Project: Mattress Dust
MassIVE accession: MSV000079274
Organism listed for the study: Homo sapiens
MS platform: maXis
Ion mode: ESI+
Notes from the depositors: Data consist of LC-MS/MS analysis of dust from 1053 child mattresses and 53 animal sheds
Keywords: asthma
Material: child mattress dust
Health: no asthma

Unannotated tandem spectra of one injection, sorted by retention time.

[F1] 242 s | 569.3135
568.277 <2>; 569.313 <100>

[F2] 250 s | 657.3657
657.365 <100>

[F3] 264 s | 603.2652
209.048 <2>; 227.057 <28>; 228.059 <3>; 245.068 <45>; 246.071 <6>; 263.078 <35>; 264.079 <3>; 415.162 <100>; 416.166 <20>; 417.163 <4>; 433.169 <4>

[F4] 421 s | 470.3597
135.081 <14>; 142.160 <14>; 143.166 <5>; 168.177 <5>; 186.185 <8>; 267.133 <5>; 268.261 <10>; 414.298 <16>; 415.304 <7>; 470.361 <100>

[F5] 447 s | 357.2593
142.159 <12>; 300.243 <6>; 357.259 <100>

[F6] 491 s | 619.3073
499.359 <6>; 500.363 <2>; 539.354 <3>; 619.308 <100>

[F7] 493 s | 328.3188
104.072 <19>; 328.318 <100>

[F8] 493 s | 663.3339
543.386 <4>; 663.334 <100>

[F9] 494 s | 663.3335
543.382 <4>; 544.392 <3>; 561.387 <2>; 562.393 <2>; 663.334 <100>

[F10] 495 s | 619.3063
133.086 <7>; 499.356 <11>; 617.370 <4>; 619.307 <100>

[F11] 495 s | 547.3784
184.073 <4>; 547.378 <100>

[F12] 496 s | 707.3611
587.407 <3>; 605.415 <5>; 607.431 <7>; 707.359 <100>

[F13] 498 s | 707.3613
587.420 <5>; 707.360 <100>

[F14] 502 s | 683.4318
287.148 <3>; 683.433 <100>

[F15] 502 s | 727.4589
727.456 <100>

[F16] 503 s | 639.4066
133.083 <4>; 639.406 <100>

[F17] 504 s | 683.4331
683.433 <100>

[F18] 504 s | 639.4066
561.401 <3>; 639.406 <100>

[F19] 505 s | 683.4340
597.318 <1>; 683.433 <100>

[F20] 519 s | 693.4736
177.106 <3>; 693.474 <100>

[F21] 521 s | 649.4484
649.449 <100>

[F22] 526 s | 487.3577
429.318 <100>; 430.315 <17>

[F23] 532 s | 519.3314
133.087 <9>; 144.074 <6>; 177.111 <9>; 221.136 <8>; 333.187 <6>; 377.212 <7>; 516.313 <5>; 517.370 <38>; 519.331 <100>

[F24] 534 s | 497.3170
133.086 <9>; 177.107 <8>; 289.161 <6>; 333.186 <7>; 377.205 <6>; 419.219 <7>; 421.235 <6>; 427.216 <5>; 494.811 <6>; 497.317 <100>

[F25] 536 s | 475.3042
133.084 <6>; 166.086 <6>; 199.089 <6>; 333.185 <8>; 375.209 <5>; 472.292 <7>; 472.795 <14>; 473.344 <21>; 475.303 <100>

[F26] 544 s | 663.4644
663.463 <100>

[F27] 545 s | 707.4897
471.234 <1>; 707.490 <100>

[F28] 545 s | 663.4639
663.284 <1>; 663.464 <100>; 663.620 <1>

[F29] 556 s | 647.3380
133.086 <5>; 283.260 <7>; 527.389 <12>; 647.339 <100>

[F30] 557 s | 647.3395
283.258 <3>; 527.383 <8>; 528.392 <3>; 647.338 <100>

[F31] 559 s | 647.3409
527.393 <5>; 647.341 <100>

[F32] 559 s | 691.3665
571.412 <5>; 691.368 <100>

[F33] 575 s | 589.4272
589.427 <100>

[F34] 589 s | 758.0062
133.085 <100>; 144.077 <37>; 166.089 <65>; 177.110 <67>; 188.101 <22>; 210.115 <21>; 221.141 <32>; 309.193 <22>; 333.184 <37>; 377.212 <34>

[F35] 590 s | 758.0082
124.082 <47>; 133.086 <99>; 134.089 <69>; 144.076 <100>; 166.090 <44>; 177.109 <100>; 188.102 <96>; 210.113 <70>; 221.139 <56>; 333.189 <52>; 377.211 <61>

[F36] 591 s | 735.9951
133.086 <100>; 144.076 <59>; 155.102 <20>; 166.090 <43>; 177.111 <38>; 188.099 <17>; 210.113 <32>; 221.134 <25>; 311.288 <25>; 333.184 <21>; 377.214 <25>; 419.232 <18>; 421.240 <29>; 734.481 <21>

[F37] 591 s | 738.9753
133.086 <9>; 144.075 <8>; 157.086 <5>; 166.091 <6>; 177.111 <8>; 333.191 <3>; 421.230 <4>; 442.318 <3>; 701.394 <3>; 738.973 <100>

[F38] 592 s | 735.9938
133.086 <100>; 144.076 <55>; 166.092 <40>; 177.112 <72>; 188.101 <51>; 210.117 <40>; 232.129 <21>; 300.226 <19>; 311.294 <20>; 313.308 <20>; 333.183 <20>; 377.205 <41>; 421.240 <38>; 457.312 <19>

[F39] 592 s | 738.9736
133.085 <13>; 144.074 <12>; 166.088 <6>; 177.114 <12>; 210.120 <6>; 311.291 <6>; 377.212 <5>; 735.986 <6>; 736.505 <5>; 738.973 <100>

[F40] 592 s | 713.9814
97.105 <23>; 124.080 <24>; 133.087 <100>; 144.077 <81>; 166.089 <56>; 177.110 <84>; 188.104 <44>; 210.114 <37>; 221.137 <39>; 311.295 <53>; 313.309 <21>; 333.184 <36>; 377.214 <45>; 421.235 <22>

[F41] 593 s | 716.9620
133.085 <8>; 144.077 <7>; 166.091 <7>; 177.112 <7>; 188.100 <4>; 311.292 <5>; 333.186 <6>; 375.196 <5>; 377.216 <4>; 378.213 <3>; 421.234 <7>; 716.962 <100>

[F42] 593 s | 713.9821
117.093 <21>; 133.086 <100>; 144.077 <23>; 166.088 <45>; 177.111 <57>; 188.103 <31>; 221.137 <32>; 289.163 <21>; 311.296 <17>; 377.211 <37>; 419.221 <15>; 421.234 <17>; 465.275 <14>; 701.380 <18>

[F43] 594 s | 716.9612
117.091 <5>; 133.086 <11>; 144.077 <13>; 166.090 <13>; 177.110 <6>; 221.136 <5>; 232.130 <5>; 311.294 <4>; 312.293 <6>; 333.199 <4>; 377.210 <5>; 421.237 <5>; 463.246 <4>; 716.960 <100>

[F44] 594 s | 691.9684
111.075 <25>; 133.087 <100>; 144.077 <72>; 166.089 <73>; 175.093 <23>; 177.113 <73>; 188.101 <43>; 210.110 <25>; 221.137 <29>; 232.126 <26>; 333.189 <33>; 377.210 <48>; 378.216 <21>; 455.327 <22>

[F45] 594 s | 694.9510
133.085 <8>; 144.076 <10>; 155.180 <3>; 166.090 <9>; 177.112 <5>; 188.101 <3>; 199.092 <2>; 221.136 <3>; 312.292 <3>; 333.186 <5>; 377.212 <4>; 691.496 <4>; 692.493 <4>; 694.948 <100>

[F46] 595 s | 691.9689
133.085 <100>; 144.077 <82>; 155.097 <18>; 166.089 <58>; 177.110 <51>; 188.102 <46>; 210.115 <18>; 221.139 <24>; 311.293 <17>; 333.186 <41>; 375.198 <20>; 377.212 <43>; 690.088 <19>; 690.414 <50>

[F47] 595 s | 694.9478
133.086 <6>; 144.076 <8>; 166.089 <5>; 177.111 <9>; 188.103 <5>; 221.136 <3>; 265.168 <3>; 289.156 <3>; 333.185 <3>; 377.214 <7>; 421.239 <2>; 691.492 <5>; 692.488 <5>; 694.949 <100>

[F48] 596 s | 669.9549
133.085 <49>; 144.078 <49>; 166.089 <21>; 177.111 <100>; 188.102 <33>; 221.137 <32>; 311.294 <33>; 333.186 <16>; 334.191 <15>; 377.213 <33>; 421.235 <15>; 441.328 <17>; 657.359 <14>; 669.953 <19>

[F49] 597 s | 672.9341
133.084 <11>; 144.075 <9>; 166.089 <5>; 177.111 <6>; 221.132 <2>; 232.123 <4>; 289.163 <3>; 311.291 <8>; 312.292 <4>; 333.188 <3>; 377.211 <6>; 421.242 <2>; 657.361 <3>; 672.935 <100>

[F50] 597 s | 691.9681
133.084 <87>; 144.076 <69>; 166.089 <100>; 177.111 <74>; 188.099 <31>; 221.137 <46>; 333.186 <38>; 415.271 <30>; 525.300 <37>; 650.413 <30>

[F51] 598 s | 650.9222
133.087 <6>; 144.076 <5>; 166.090 <4>; 177.112 <6>; 178.115 <2>; 188.100 <3>; 221.136 <4>; 311.293 <3>; 333.186 <2>; 377.212 <2>; 421.235 <4>; 647.470 <5>; 648.468 <5>; 650.921 <100>

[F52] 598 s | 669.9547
133.087 <73>; 134.092 <28>; 144.076 <100>; 166.089 <52>; 177.112 <77>; 178.114 <22>; 210.113 <25>; 283.262 <43>; 300.221 <23>; 311.293 <42>; 333.189 <37>; 375.201 <24>; 377.214 <50>; 613.343 <24>

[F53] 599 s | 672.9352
133.085 <11>; 144.076 <6>; 166.087 <9>; 177.109 <11>; 283.261 <19>; 284.268 <9>; 311.288 <9>; 333.180 <10>; 377.213 <7>; 421.245 <7>; 672.934 <100>

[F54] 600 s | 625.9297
133.087 <93>; 144.077 <95>; 155.101 <23>; 166.088 <50>; 177.112 <100>; 188.101 <31>; 221.137 <31>; 232.125 <19>; 311.292 <27>; 333.186 <32>; 377.214 <36>; 421.238 <33>; 422.246 <20>; 613.334 <20>

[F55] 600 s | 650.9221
133.087 <7>; 144.077 <8>; 166.089 <4>; 177.109 <14>; 188.101 <7>; 210.115 <3>; 221.135 <4>; 232.125 <3>; 311.292 <3>; 613.328 <4>; 647.465 <25>; 648.471 <23>; 650.921 <100>

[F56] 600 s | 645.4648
117.089 <20>; 133.086 <100>; 134.093 <27>; 144.079 <26>; 166.088 <31>; 177.111 <78>; 188.102 <21>; 210.115 <22>; 221.137 <21>; 311.292 <75>; 312.298 <20>; 333.191 <36>; 377.211 <29>; 421.240 <50>

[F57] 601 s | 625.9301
133.086 <63>; 144.077 <46>; 155.099 <19>; 166.090 <37>; 177.111 <100>; 188.103 <19>; 221.137 <23>; 283.261 <93>; 284.263 <19>; 311.296 <24>; 312.296 <23>; 333.186 <34>; 377.212 <34>; 421.238 <26>

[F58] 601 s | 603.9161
124.081 <24>; 133.086 <94>; 144.075 <100>; 166.090 <50>; 177.113 <87>; 188.098 <20>; 210.113 <19>; 221.135 <17>; 265.165 <20>; 289.161 <17>; 333.185 <18>; 377.215 <36>; 421.238 <20>; 443.294 <16>

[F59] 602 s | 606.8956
133.088 <5>; 144.078 <5>; 166.089 <4>; 177.112 <4>; 311.295 <3>; 333.185 <3>; 377.212 <4>; 421.242 <4>; 422.249 <2>; 515.348 <3>; 569.313 <3>; 603.440 <8>; 604.445 <12>; 606.896 <100>

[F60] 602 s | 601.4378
124.081 <20>; 133.087 <100>; 144.077 <56>; 166.089 <22>; 177.112 <84>; 188.103 <35>; 221.138 <29>; 232.123 <13>; 313.308 <14>; 333.190 <38>; 375.197 <15>; 377.214 <13>; 421.235 <22>; 569.307 <14>

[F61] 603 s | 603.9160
133.086 <81>; 144.076 <100>; 166.090 <41>; 177.110 <65>; 188.102 <21>; 210.114 <16>; 221.140 <29>; 289.163 <20>; 333.187 <25>; 377.209 <38>; 378.213 <18>; 421.240 <22>; 455.336 <17>; 457.312 <13>

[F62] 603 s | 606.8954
133.087 <7>; 144.077 <6>; 166.086 <2>; 177.112 <6>; 188.104 <2>; 283.258 <3>; 333.185 <6>; 377.214 <5>; 421.242 <2>; 603.443 <35>; 604.444 <51>; 606.894 <100>

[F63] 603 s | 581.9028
133.086 <59>; 144.077 <31>; 166.090 <27>; 177.111 <48>; 188.102 <20>; 221.140 <29>; 265.162 <13>; 283.261 <100>; 284.265 <21>; 289.161 <17>; 333.188 <15>; 377.210 <25>; 525.289 <15>; 569.322 <13>

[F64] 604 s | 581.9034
133.086 <52>; 134.091 <16>; 144.077 <44>; 155.101 <19>; 166.090 <30>; 177.111 <50>; 188.101 <15>; 221.135 <24>; 283.261 <100>; 284.265 <30>; 333.188 <15>; 377.211 <32>; 421.240 <34>; 471.330 <16>

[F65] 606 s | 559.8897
102.069 <24>; 133.087 <100>; 144.077 <73>; 166.091 <55>; 177.112 <90>; 210.116 <30>; 221.139 <24>; 289.162 <32>; 309.187 <24>; 333.190 <40>; 375.199 <26>; 377.214 <41>; 378.216 <30>; 485.350 <25>

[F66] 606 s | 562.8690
133.085 <6>; 144.075 <7>; 166.089 <4>; 177.111 <6>; 221.137 <4>; 333.188 <5>; 334.190 <2>; 377.217 <3>; 463.247 <2>; 488.329 <2>; 525.293 <2>; 559.415 <36>; 560.419 <92>; 562.869 <100>

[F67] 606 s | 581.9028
133.087 <74>; 144.073 <24>; 177.113 <36>; 188.100 <30>; 221.141 <36>; 255.226 <42>; 283.263 <100>; 284.256 <24>; 289.157 <30>; 311.291 <39>; 375.197 <27>; 377.210 <37>; 421.238 <29>; 569.319 <25>

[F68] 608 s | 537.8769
133.086 <100>; 144.077 <58>; 166.089 <64>; 177.112 <77>; 221.137 <33>; 283.262 <94>; 284.266 <20>; 333.187 <33>; 334.196 <21>; 377.210 <58>; 419.228 <36>; 421.243 <20>; 485.346 <23>; 525.289 <23>

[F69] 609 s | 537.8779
117.091 <24>; 133.086 <100>; 144.077 <55>; 166.092 <43>; 177.112 <55>; 188.104 <43>; 221.136 <25>; 265.169 <20>; 283.260 <45>; 287.148 <21>; 333.188 <57>; 377.213 <27>; 471.325 <21>; 525.288 <41>

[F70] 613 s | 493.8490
133.085 <83>; 144.078 <100>; 166.090 <35>; 177.114 <54>; 221.136 <47>; 333.188 <45>; 377.216 <72>; 421.237 <42>; 442.322 <36>; 481.259 <57>

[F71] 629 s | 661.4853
661.484 <100>

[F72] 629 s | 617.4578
617.458 <100>

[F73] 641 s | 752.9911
133.083 <6>; 144.077 <12>; 166.089 <6>; 177.113 <5>; 188.101 <4>; 375.196 <5>; 377.218 <5>; 752.991 <100>

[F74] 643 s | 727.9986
133.085 <100>; 134.092 <30>; 144.076 <40>; 155.098 <17>; 161.118 <20>; 166.090 <54>; 177.113 <59>; 188.104 <22>; 221.136 <22>; 333.188 <22>; 377.210 <24>; 421.234 <21>; 513.367 <21>; 529.382 <24>

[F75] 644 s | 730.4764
133.086 <7>; 144.079 <11>; 166.089 <6>; 177.111 <5>; 188.100 <3>; 221.138 <3>; 232.125 <3>; 289.161 <3>; 331.173 <3>; 333.188 <4>; 377.213 <4>; 421.241 <4>; 701.400 <3>; 730.476 <100>

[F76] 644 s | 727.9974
133.087 <100>; 144.078 <57>; 155.098 <21>; 166.091 <35>; 177.109 <60>; 188.102 <36>; 210.115 <27>; 221.134 <28>; 232.126 <23>; 334.190 <20>; 358.282 <19>; 377.215 <21>; 378.221 <28>; 421.241 <31>

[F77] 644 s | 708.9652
133.091 <6>; 144.076 <12>; 166.089 <7>; 177.111 <8>; 188.104 <6>; 199.094 <6>; 210.122 <7>; 221.136 <5>; 333.190 <9>; 377.218 <4>; 419.233 <4>; 421.240 <6>; 499.366 <4>; 708.963 <100>

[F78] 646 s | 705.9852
111.118 <23>; 133.087 <99>; 134.090 <28>; 144.076 <65>; 155.099 <23>; 166.088 <78>; 177.112 <100>; 188.103 <68>; 210.119 <29>; 221.137 <36>; 232.131 <27>; 333.187 <34>; 377.211 <28>; 421.237 <31>

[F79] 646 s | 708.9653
133.086 <4>; 144.076 <5>; 166.088 <4>; 177.113 <7>; 210.119 <4>; 221.138 <4>; 283.166 <3>; 333.189 <4>; 377.211 <4>; 421.231 <4>; 708.962 <100>

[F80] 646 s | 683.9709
117.091 <22>; 124.080 <19>; 133.086 <95>; 144.077 <100>; 155.095 <27>; 166.087 <65>; 177.112 <45>; 188.102 <31>; 210.113 <30>; 221.137 <55>; 333.185 <30>; 377.214 <53>; 421.241 <37>; 499.341 <19>

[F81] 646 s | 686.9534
133.088 <7>; 144.075 <6>; 166.090 <9>; 177.111 <5>; 188.101 <9>; 210.115 <4>; 221.131 <3>; 289.160 <4>; 333.185 <5>; 377.216 <3>; 378.211 <4>; 421.236 <4>; 471.319 <3>; 686.950 <100>

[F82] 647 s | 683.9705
102.068 <14>; 117.090 <12>; 133.087 <100>; 144.076 <77>; 166.088 <54>; 177.111 <53>; 188.101 <33>; 199.094 <15>; 210.114 <13>; 221.136 <35>; 289.164 <22>; 377.214 <31>; 421.242 <21>; 657.372 <13>

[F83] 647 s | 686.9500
133.086 <7>; 144.077 <6>; 166.091 <8>; 177.111 <6>; 188.100 <3>; 210.117 <4>; 221.142 <3>; 232.128 <2>; 289.165 <2>; 377.207 <3>; 421.240 <4>; 485.342 <2>; 486.343 <2>; 686.951 <100>

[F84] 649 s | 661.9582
115.077 <9>; 133.086 <51>; 144.075 <38>; 166.089 <16>; 177.111 <57>; 188.101 <19>; 210.116 <13>; 221.137 <15>; 232.127 <10>; 265.163 <11>; 333.185 <19>; 377.212 <17>; 421.239 <11>; 659.470 <100>

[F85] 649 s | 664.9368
133.085 <6>; 144.077 <3>; 166.090 <4>; 177.113 <7>; 178.114 <2>; 188.101 <2>; 210.115 <3>; 333.187 <3>; 377.212 <2>; 419.225 <3>; 421.234 <2>; 465.263 <2>; 613.336 <2>; 664.936 <100>

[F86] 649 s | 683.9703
102.068 <25>; 133.087 <67>; 144.075 <85>; 166.091 <100>; 177.111 <59>; 188.101 <25>; 221.143 <43>; 311.290 <29>; 333.185 <43>; 377.212 <33>; 421.234 <31>

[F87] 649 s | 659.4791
133.087 <100>; 144.077 <51>; 166.088 <33>; 175.097 <16>; 177.112 <75>; 178.119 <17>; 188.103 <50>; 221.135 <21>; 232.128 <17>; 333.184 <22>; 377.210 <36>; 421.238 <24>; 485.335 <22>; 657.369 <30>

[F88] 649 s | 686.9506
133.088 <8>; 166.091 <10>; 177.114 <9>; 421.241 <8>; 686.951 <100>

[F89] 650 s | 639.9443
133.086 <83>; 144.078 <60>; 146.091 <25>; 166.088 <54>; 177.111 <100>; 188.101 <44>; 210.115 <41>; 221.134 <34>; 311.291 <47>; 312.293 <24>; 333.190 <24>; 377.211 <40>; 419.225 <35>; 421.240 <29>

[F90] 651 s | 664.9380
133.087 <4>; 144.076 <7>; 166.087 <11>; 177.108 <8>; 188.105 <5>; 661.466 <5>; 662.470 <4>; 664.937 <100>

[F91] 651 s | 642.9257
133.089 <7>; 144.077 <5>; 166.089 <4>; 177.110 <6>; 188.102 <2>; 333.184 <1>; 377.212 <4>; 378.222 <3>; 421.237 <2>; 422.228 <1>; 499.361 <1>; 595.322 <2>; 613.337 <2>; 642.924 <100>
